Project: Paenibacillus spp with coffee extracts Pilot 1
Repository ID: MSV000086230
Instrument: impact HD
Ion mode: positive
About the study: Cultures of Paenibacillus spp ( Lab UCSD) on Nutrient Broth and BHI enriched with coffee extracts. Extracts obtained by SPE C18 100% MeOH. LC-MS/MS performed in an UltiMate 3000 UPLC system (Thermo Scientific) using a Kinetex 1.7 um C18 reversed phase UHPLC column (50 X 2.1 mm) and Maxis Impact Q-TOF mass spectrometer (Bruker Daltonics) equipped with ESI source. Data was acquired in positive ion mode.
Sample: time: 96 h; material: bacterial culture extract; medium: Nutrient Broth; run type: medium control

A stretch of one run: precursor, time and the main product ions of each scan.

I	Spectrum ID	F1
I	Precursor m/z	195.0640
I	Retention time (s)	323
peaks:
138.0354		999
195.0634		245
110.0363		191
123.0100		155
83.0208		62
109.0050		41
139.0388		36

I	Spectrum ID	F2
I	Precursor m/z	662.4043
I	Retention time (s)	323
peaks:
662.4033		999
632.7163		116
633.0511		113
633.3844		68
659.4344		62
133.0544		60
166.0632		34
177.0857		32
89.0201		28
144.0485		23
618.3752		23
633.7226		22
188.0784		22
618.0413		22
647.3872		22
660.4327		21
289.1487		16
660.3941		16
660.0633		14
634.0534		13
210.0936		11
221.1181		11

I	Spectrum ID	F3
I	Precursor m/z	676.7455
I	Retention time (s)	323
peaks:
676.7441		999
647.3923		137
647.7272		135
648.0620		81
133.0545		64
166.0626		45
144.0472		39
89.0211		38
177.0862		36
648.3953		33
673.4418		29
632.7153		28
633.0516		23
618.3717		20
662.4033		19
618.7108		18
662.0699		16
210.0927		14
188.0794		13
672.9294		13
674.3920		13
633.3849		13

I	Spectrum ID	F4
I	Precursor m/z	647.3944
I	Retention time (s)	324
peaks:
647.3924		999
618.0426		109
618.3749		85
133.0546		62
618.7095		59
89.0211		39
177.0861		38
144.0462		34
166.0627		29
188.0772		20
603.3668		19
645.3605		17
619.0467		15
632.7151		15
210.0938		14
643.9133		13
633.0501		13
221.1169		12
289.1471		11
232.1089		11
645.8602		11
102.0308		10

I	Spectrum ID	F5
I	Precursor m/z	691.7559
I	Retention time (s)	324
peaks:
691.7550		999
662.4020		173
662.0703		165
662.7393		108
647.3910		69
133.0549		50
177.0862		48
89.0207		46
647.7265		42
633.0532		38
663.0713		32
144.0467		29
166.0626		24
633.3851		22
632.7195		22
689.3843		19
648.0599		18
618.3713		16
188.0786		15
676.7444		15
677.0786		15
618.0419		14

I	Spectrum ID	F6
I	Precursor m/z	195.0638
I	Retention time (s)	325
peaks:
138.0355		999
195.0636		250
110.0358		217
123.0097		161
83.0210		75
139.0368		44
109.0047		40
98.0216		34

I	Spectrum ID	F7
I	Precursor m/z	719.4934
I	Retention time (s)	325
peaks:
719.4938		999
716.4612		18
691.7579		13
716.9611		13
662.0698		11
691.4191		9
677.4405		8
717.4609		8
662.7316		7
662.3948		6

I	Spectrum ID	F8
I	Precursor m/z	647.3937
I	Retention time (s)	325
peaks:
647.3917		999
618.0421		91
618.3738		84
618.7093		60
133.0543		56
177.0862		45
166.0625		37
89.0207		34
144.0466		31
645.3739		21
603.3672		19
643.9166		19
221.1187		18
188.0797		18
619.0429		17
603.7017		15
645.7271		15
632.7119		14
644.7039		14
589.0273		14
333.1734		13
644.4177		13

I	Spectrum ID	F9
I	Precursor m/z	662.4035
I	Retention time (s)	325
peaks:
662.4023		999
633.0513		141
632.7154		118
633.3861		89
659.4341		87
133.0542		61
660.3876		57
177.0858		36
618.0415		36
660.8851		36
144.0478		34
633.7164		33
166.0621		32
660.4372		30
89.0209		26
618.3778		25
660.1449		22
188.0780		21
659.3866		20
603.6943		20
620.3872		20
659.8944		17

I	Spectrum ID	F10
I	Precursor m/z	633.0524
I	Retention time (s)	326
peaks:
633.0522		999
603.7039		70
603.3638		61
133.0542		54
89.0224		52
177.0879		42
604.0320		41
144.0465		29
166.0621		26
604.3700		21
289.1501		20
188.0762		18
618.0470		18
618.3797		17
375.1924		15
629.4098		15
210.0949		14
631.0398		13
232.1085		13
607.3757		13
536.3093		13
589.0209		13

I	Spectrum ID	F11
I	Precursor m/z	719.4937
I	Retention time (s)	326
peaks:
719.4937		999
677.4448		6

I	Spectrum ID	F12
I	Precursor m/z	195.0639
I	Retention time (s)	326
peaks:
138.0356		999
110.0363		275
195.0634		273
123.0101		105
83.0205		67
98.0229		35
139.0396		33
109.0059		32

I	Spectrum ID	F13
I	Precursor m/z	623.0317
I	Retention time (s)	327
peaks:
540.0034		999
623.0313		737
477.9834		387
558.0129		318
475.9884		255
393.9632		243
455.9812		202
413.9696		153
415.9648		151
620.3911		137
331.9410		123
541.0056		109
620.8962		94
351.9504		88
457.9798		62
621.3986		61
329.9452		60
289.9262		55
353.9437		53
395.9551		52
290.9119		51
373.9545		49

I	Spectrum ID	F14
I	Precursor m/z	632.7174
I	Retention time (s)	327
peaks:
632.7155		999
603.3640		135
603.7007		128
133.0529		108
166.0622		96
629.4076		95
177.0841		78
604.0344		72
599.3873		54
144.0472		50
629.9064		40
598.3920		40
155.0699		38
604.3720		38
254.1244		37
375.1895		36
630.7061		36
630.3775		35
188.0775		35
598.8832		34
616.1156		33
104.9568		32

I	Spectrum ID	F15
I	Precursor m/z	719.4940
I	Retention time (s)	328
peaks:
719.4937		999
717.4529		9
677.4444		7
717.9570		5

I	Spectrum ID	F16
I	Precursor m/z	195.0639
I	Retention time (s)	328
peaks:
138.0351		999
195.0636		301
110.0363		234
123.0098		133
139.0387		62
109.0045		50
83.0212		49

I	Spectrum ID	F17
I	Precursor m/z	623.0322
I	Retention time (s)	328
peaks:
540.0031		999
623.0322		749
477.9836		421
558.0150		346
475.9882		252
393.9613		242
455.9818		194
413.9700		161
415.9653		130
331.9413		126
541.0063		104
620.3909		103
351.9490		87
289.9279		80
457.9763		73
620.8948		58
621.3930		54
290.9118		54
291.9228		51
287.9330		48
269.9202		44
353.9441		44

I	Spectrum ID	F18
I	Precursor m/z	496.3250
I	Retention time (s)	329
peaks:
496.3250		999
441.2068		8
264.9414		6
186.9758		6

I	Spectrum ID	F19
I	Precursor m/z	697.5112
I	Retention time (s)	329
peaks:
695.4413		999
695.9390		550
157.0933		519
99.0428		236
694.4621		228
694.9461		209
115.0413		180
133.0542		149
117.0563		98
228.9604		97
177.0870		65
693.9385		61
158.0975		60
116.0468		57
523.4694		55
664.9214		49
693.4097		48
665.4374		47
100.0478		47
629.4002		45
677.0830		45
103.0037		44

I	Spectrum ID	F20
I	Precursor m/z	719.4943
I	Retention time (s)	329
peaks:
719.4936		999
677.4504		8
717.4513		8
717.9539		7

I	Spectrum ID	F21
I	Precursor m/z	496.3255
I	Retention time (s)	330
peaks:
496.3246		999
441.2128		6
186.9714		6

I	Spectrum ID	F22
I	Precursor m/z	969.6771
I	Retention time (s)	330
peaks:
969.6760		999
967.6252		10

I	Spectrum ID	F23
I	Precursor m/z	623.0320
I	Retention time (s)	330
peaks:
540.0031		999
623.0308		742
477.9837		412
558.0132		311
393.9617		246
475.9887		235
455.9801		196
413.9679		153
331.9418		145
415.9648		143
351.9487		94
541.0075		92
457.9768		70
289.9273		67
620.3928		67
329.9462		52
353.9437		52
333.9378		49
269.9189		48
291.9240		45
620.8947		44
309.9373		43

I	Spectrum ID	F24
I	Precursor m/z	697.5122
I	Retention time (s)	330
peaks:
695.4412		999
157.0953		481
695.9388		481
177.0859		360
694.4489		343
693.9437		317
89.0207		300
133.0550		232
694.9407		222
666.7405		218
375.1880		212
115.0419		181
99.0441		174
657.4332		155
228.9646		145
166.0631		134
667.0847		120
667.4114		119
144.0474		113
333.1804		108
523.4722		102
128.9228		96

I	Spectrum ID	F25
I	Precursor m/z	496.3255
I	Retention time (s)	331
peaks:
496.3244		999
441.2113		10
117.0574		6

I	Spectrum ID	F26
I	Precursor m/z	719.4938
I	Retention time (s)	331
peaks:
719.4933		999
696.4254		49
696.0917		40
717.4717		39
696.7582		30
133.0549		20
697.0937		20
89.0209		18
717.9566		14
166.0653		13
716.4526		12
177.0854		12
221.1159		9
124.0474		9
715.9521		9
677.4482		8
716.0926		7
667.4146		6
667.0761		6
697.4266		5
666.7407		5
188.0778		5

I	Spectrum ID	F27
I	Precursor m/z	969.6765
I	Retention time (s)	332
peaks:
969.6762		999
967.6212		15
967.1065		11
966.6018		7

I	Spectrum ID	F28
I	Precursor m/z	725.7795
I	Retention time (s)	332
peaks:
725.7784		999
696.4261		156
696.0909		151
723.4677		143
723.9732		112
696.7588		84
133.0541		61
177.0853		53
697.0993		51
667.0681		46
722.5007		43
681.4153		42
681.7483		39
166.0629		37
89.0207		31
722.4416		27
666.7413		26
722.9457		25
210.0934		25
710.7656		24
682.0820		21
188.0803		20

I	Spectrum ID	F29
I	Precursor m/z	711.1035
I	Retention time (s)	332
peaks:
711.1030		999
681.4161		125
681.7483		110
682.0876		63
177.0860		40
144.0468		36
133.0543		35
89.0211		31
682.4213		28
708.4404		27
666.7437		26
667.0753		25
210.0959		23
537.4871		23
188.0776		22
166.0642		21
682.7553		19
652.0667		18
708.9443		17
333.1732		15
696.4221		14
696.7581		14

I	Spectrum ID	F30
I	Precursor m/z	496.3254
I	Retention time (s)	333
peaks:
496.3250		999
441.2088		14
104.9577		6

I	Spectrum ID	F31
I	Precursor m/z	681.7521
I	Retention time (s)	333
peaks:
681.7507		999
679.4414		119
679.9436		85
652.3976		84
652.0623		71
133.0541		53
519.2618		39
144.0474		39
652.7334		38
177.0860		31
166.0619		28
678.4136		27
678.9182		25
89.0205		21
653.0604		15
666.7426		14
667.0743		13
419.2216		11
188.0780		11
637.3817		11
331.1595		11
228.9637		11

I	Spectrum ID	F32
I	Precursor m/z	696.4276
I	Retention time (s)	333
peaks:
696.4265		999
667.0763		174
666.7389		138
693.4406		125
693.9413		84
667.4097		82
133.0541		60
694.4446		44
177.0866		43
144.0461		38
652.3967		37
652.0662		35
89.0205		27
667.7435		27
166.0624		25
333.1723		18
637.7157		17
681.4201		17
668.0757		16
228.9657		16
188.0782		15
638.0580		15

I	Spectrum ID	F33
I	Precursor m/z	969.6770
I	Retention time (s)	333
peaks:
969.6748		999
966.6067		63
967.1081		61
967.6174		42
968.1057		19
497.2787		8
117.0570		6

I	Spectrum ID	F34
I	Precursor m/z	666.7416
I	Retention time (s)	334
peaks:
666.7412		999
637.7218		99
195.0637		93
637.3889		80
664.4298		46
638.0563		42
133.0545		41
177.0864		40
519.2596		38
144.0477		35
664.9243		34
89.0202		29
363.1613		21
622.7120		19
166.0621		19
638.3895		19
188.0790		18
623.0438		16
210.0939		14
663.4646		13
196.0671		11
419.2274		11

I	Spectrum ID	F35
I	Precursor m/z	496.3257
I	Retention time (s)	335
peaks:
496.3253		999
441.2100		49
186.9704		25
442.2163		20
104.9568		12
264.9383		11
389.2374		10
117.0571		9
343.2038		8
166.9817		6
143.0869		6
268.9799		6
493.3079		5
390.2515		5
195.0662		5

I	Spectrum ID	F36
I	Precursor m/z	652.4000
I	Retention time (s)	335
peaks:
652.3991		999
649.4149		198
649.9148		180
622.7144		91
623.0494		75
650.4161		70
133.0542		50
623.3824		35
166.0634		32
177.0855		32
89.0212		29
144.0457		26
623.7206		22
613.4044		21
519.2606		21
613.9075		17
608.3721		16
188.0805		15
608.0394		14
228.9686		13
620.4191		13
650.0479		13

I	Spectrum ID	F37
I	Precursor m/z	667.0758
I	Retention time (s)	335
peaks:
667.0760		999
195.0639		246
637.3870		150
637.7235		121
638.0571		76
519.2567		73
133.0540		56
363.1635		56
664.4354		47
166.0631		46
520.2633		33
623.0474		30
638.3925		30
664.9315		30
638.7286		29
177.0852		28
188.0786		28
665.4302		26
622.7189		26
228.9614		25
89.0215		24
419.2250		21

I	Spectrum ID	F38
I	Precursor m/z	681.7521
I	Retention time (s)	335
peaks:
681.7523		999
519.2570		225
679.4395		165
679.9389		135
678.4177		129
652.0626		125
652.4017		106
678.9178		104
652.7350		70
520.2614		68
228.9612		53
637.7225		46
653.0715		41
166.0629		35
177.0871		32
133.0540		32
622.7123		31
637.3933		30
649.4136		27
144.0466		27
667.0727		25
638.0623		23

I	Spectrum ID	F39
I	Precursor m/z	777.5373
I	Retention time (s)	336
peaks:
777.5371		999
774.5038		8
775.0044		8

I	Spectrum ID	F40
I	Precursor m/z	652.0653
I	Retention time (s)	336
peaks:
652.0645		999
649.4142		561
649.9177		406
650.4171		146
622.7124		130
519.2605		86
623.0494		80
623.3826		72
89.0216		50
177.0845		40
144.0465		37
608.0354		36
166.0619		35
133.0564		34
649.6984		32
620.3984		31
620.9070		22
613.3998		22
228.9630		22
593.6931		20
613.8954		20
608.3746		20

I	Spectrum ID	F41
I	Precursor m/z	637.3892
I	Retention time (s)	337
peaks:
637.3893		999
634.3898		450
634.8923		296
635.4128		279
608.0415		87
519.2578		72
228.9637		70
608.3734		66
605.3843		64
133.0552		59
598.3706		54
601.3529		43
89.0215		40
144.0486		34
605.8938		34
306.9274		32
608.7081		30
613.2685		29
565.3365		29
623.0682		28
188.0807		25
630.3802		25

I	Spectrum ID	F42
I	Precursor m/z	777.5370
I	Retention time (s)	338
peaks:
777.5369		999
774.5054		7

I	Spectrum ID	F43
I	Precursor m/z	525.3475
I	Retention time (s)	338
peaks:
525.3465		999
228.9623		7

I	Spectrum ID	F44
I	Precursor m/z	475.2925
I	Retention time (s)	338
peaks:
251.0289		999
307.0955		715
363.1608		488
252.0319		163
308.0985		157
364.1648		129

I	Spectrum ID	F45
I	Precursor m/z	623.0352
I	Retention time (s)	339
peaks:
540.0035		999
623.0328		848
477.9845		363
558.0139		315
393.9621		252
475.9884		244
455.9822		237
413.9682		152
331.9417		150
415.9659		129
620.4406		113
619.4400		103
541.0045		96
351.9488		84
289.9294		71
457.9791		68
290.9118		59
353.9442		54
620.9116		54
373.9557		52
287.9317		51
125.9591		46

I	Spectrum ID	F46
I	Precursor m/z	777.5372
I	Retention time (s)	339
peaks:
777.5370		999
774.5056		6

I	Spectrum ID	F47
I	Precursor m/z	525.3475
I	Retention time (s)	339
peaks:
525.3469		999
524.3200		17
524.8256		6

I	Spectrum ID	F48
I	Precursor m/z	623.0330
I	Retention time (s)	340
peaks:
540.0037		999
623.0330		751
477.9846		377
558.0146		297
393.9630		221
475.9899		211
455.9818		194
620.4383		168
413.9693		138
415.9650		131
619.4388		128
331.9420		102
351.9489		98
289.9291		86
541.0070		79
457.9788		63
620.9108		59
287.9324		54
329.9461		52
621.4388		51
125.9584		47
353.9449		46

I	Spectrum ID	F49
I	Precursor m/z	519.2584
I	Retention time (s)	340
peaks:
519.2578		999
517.3317		78
363.1620		9
444.3766		9
123.0841		8
307.0968		8
128.9221		7
517.4712		7
117.0560		6
251.0296		5
447.2823		5

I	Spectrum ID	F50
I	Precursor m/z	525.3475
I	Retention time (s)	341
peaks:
525.3470		999
524.3242		10
524.8238		6

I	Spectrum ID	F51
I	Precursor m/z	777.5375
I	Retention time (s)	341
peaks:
777.5365		999
775.5189		11
774.4869		8
774.9967		5

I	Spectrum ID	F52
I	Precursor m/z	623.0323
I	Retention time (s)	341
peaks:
540.0035		999
623.0316		753
477.9846		379
558.0142		344
475.9898		260
393.9615		260
455.9811		212
413.9706		171
620.4355		164
331.9405		152
620.4167		139
415.9657		139
619.4395		109
620.9127		104
541.0051		91
289.9283		90
351.9503		85
457.9753		71
290.9129		57
353.9463		53
395.9591		53
621.4106		52

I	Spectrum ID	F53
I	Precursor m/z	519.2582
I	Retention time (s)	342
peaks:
519.2577		999
517.3291		129
128.9211		13
123.0844		10
228.9607		9
389.2455		9
444.3831		8
104.9568		7
313.1823		6
517.4716		6
496.3156		6
251.1171		6
188.9447		5
251.0282		5
447.2997		5

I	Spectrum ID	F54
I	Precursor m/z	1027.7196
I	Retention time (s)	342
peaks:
1027.7186		999
1025.7079		10
175.1082		7

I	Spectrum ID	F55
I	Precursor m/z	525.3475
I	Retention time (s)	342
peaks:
525.3472		999
524.3362		17
524.8409		7

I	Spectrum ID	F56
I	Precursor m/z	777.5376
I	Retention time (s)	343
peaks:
777.5371		999
775.5217		232
774.4921		64
773.9683		32
228.9636		31
519.2557		21
520.2701		21
735.4930		20
775.0117		19
525.8436		17
744.4694		16
775.9790		15
128.9220		15
526.3513		14
363.1621		13
775.9365		13
498.2774		12
525.3486		12
744.9810		11
324.9258		11
774.7946		11
740.9556		11

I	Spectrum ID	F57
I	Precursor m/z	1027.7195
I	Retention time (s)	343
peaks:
1027.7183		999
1025.6984		32
519.2548		10
175.1044		7
228.9608		6
117.0584		6
1025.0986		6

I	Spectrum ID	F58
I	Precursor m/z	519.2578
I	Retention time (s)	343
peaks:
519.2574		999
517.3309		84
228.9621		15
123.0826		12
251.0292		11
104.9558		8
363.1617		7
188.9446		7
251.1217		7
496.3039		7
128.9202		6
124.0867		5
364.1621		5
307.0857		5

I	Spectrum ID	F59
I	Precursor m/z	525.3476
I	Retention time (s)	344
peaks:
525.3467		999
228.9642		14
89.0210		6
128.9197		5
522.2677		5
523.3165		5
447.2847		5

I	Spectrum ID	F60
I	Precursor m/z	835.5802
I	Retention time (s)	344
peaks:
835.5806		999
519.2596		8

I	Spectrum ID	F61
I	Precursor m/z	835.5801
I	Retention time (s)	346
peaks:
835.5798		999

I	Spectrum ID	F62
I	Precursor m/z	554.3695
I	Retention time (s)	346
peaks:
554.3686		999
228.9628		19
117.0567		7
552.6782		6
175.1072		6

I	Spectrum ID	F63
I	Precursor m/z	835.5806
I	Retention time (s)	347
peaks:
835.5800		999
